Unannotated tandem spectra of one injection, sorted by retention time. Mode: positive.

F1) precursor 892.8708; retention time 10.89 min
strong (>30%): 593.5441 591.5294 605.5447 619.5611 577.5152
medium (5-30%): 565.5164 579.5309 875.8013 621.5774 889.9557

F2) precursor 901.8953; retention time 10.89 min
strong (>30%): 602.5166 604.5352 601.5165 603.5301 619.5628 577.5161 591.5318
medium (5-30%): 578.5211 593.5446 605.5452

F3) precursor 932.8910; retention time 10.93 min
strong (>30%): 633.5684 632.5656 605.5394 631.5583 604.5351 607.5543 606.5502
medium (5-30%): 630.5505 915.8213 603.5302

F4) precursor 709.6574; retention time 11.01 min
strong (>30%): 709.6603 59.0625 700.9289 700.9814 177.1133
medium (5-30%): 410.3813 89.0617 133.0838 701.4237 372.3623

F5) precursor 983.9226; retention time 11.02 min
strong (>30%): 966.8508 684.5975 660.5975 606.5516 683.5936 659.5947 682.5811
medium (5-30%): 605.5472 632.5659 656.5669

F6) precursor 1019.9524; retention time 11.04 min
strong (>30%): 937.8078 369.3506
medium (5-30%): 709.6047 737.6890
weak (<5%): 603.5286

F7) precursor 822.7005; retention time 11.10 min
strong (>30%): 549.4825 369.3497 577.5150 523.4699 551.4980
medium (5-30%): 550.4894
weak (<5%): 805.6937

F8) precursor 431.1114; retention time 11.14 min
strong (>30%): 237.0828 195.0359
medium (5-30%): 116.9689 431.1098

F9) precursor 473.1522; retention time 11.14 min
strong (>30%): 237.0828 195.0361
medium (5-30%): 473.1545 116.9683 279.0905

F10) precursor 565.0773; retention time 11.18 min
strong (>30%): 371.0535
medium (5-30%): 195.0364 329.0061 565.0770 310.9973

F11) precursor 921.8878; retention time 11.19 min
strong (>30%): 622.5809 620.5659 606.5510 634.5814 648.5961 621.5779 592.5333 619.5607 605.5471 591.5317

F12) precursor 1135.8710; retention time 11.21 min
strong (>30%): 1135.8746 195.0363
medium (5-30%): 116.9681
weak (<5%): 977.8491

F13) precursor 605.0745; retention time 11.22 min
strong (>30%): 217.0176 411.0461
medium (5-30%): 605.0825

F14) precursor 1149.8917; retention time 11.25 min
strong (>30%): 1149.8773 195.0357
weak (<5%): 991.8545 991.8840

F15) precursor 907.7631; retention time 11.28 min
strong (>30%): 907.7681
medium (5-30%): 606.5482 608.5609 605.5414
weak (<5%): 607.5558 634.5812 578.5208 633.5773 580.5339 625.5142

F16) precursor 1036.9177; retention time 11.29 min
strong (>30%): 1036.9163
medium (5-30%): 713.6384 1019.8896 737.6400
weak (<5%): 627.5267 659.5945 687.6234 715.6537 685.6080 653.5433

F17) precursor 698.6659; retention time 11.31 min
strong (>30%): 370.3535 371.3573 698.6691 369.3517

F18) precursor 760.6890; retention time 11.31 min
strong (>30%): 184.0735 369.3498
medium (5-30%): 760.6836 383.3635

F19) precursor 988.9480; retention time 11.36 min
strong (>30%): 689.6296 688.6263 604.5347 605.5379 717.6612 687.6224
medium (5-30%): 576.5038 716.6579 577.5076 971.8821

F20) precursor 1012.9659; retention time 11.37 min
strong (>30%): 713.6358 603.5289 687.6224 715.6527 601.5141 995.8906 629.5456
medium (5-30%): 685.6067 741.6684 631.5618

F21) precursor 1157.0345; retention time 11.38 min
strong (>30%): 1157.0304 603.5301
medium (5-30%): 575.4996 857.7462 601.5150 577.5133 883.7612 1140.0028
weak (<5%): 992.8599 885.7849

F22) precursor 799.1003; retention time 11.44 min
strong (>30%): 411.0444 217.0175 605.0702
medium (5-30%): 799.0992
weak (<5%): 587.0621

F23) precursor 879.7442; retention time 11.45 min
strong (>30%): 879.7363
medium (5-30%): 580.5304 606.5460 578.5170 579.5234 605.5426 577.5147
weak (<5%): 608.5818 597.4837 604.5331

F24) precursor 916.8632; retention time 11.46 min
strong (>30%): 603.5301 575.4973
medium (5-30%): 593.5820 617.5447 577.5146 643.5985

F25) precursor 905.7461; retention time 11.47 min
strong (>30%): 606.5461 605.5380 604.5325
medium (5-30%): 603.5300 632.5661 578.5170 577.5120 634.6060 888.7958

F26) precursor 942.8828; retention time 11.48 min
strong (>30%): 629.5447 619.5967 601.5129 603.5316 671.6336 925.8467
medium (5-30%): 643.5983 621.6062 669.6140 647.6414

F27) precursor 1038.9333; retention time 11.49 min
strong (>30%): 1038.9307 715.6542
medium (5-30%): 739.6542 627.5319 1021.9073 687.6227
weak (<5%): 655.5603 713.6371 289.2519 451.4129

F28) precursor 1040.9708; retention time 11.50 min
strong (>30%): 717.6616 716.6583 741.6626 1023.9141 715.6516
medium (5-30%): 628.5272 629.5389 740.6574 631.5613 713.6371

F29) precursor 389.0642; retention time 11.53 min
strong (>30%): 195.0361
medium (5-30%): 116.9685 371.0535 389.0643
weak (<5%): 134.9792

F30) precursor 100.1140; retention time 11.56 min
strong (>30%): 55.0580 83.0880 100.1150

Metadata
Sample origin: Homo sapiens
Method: positive mode QTOF
Material: cultured liver cells
Strain: HepG2
Data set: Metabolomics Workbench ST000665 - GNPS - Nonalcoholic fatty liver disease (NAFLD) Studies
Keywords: Metabolomics Workbench, ST000665, MS analysis
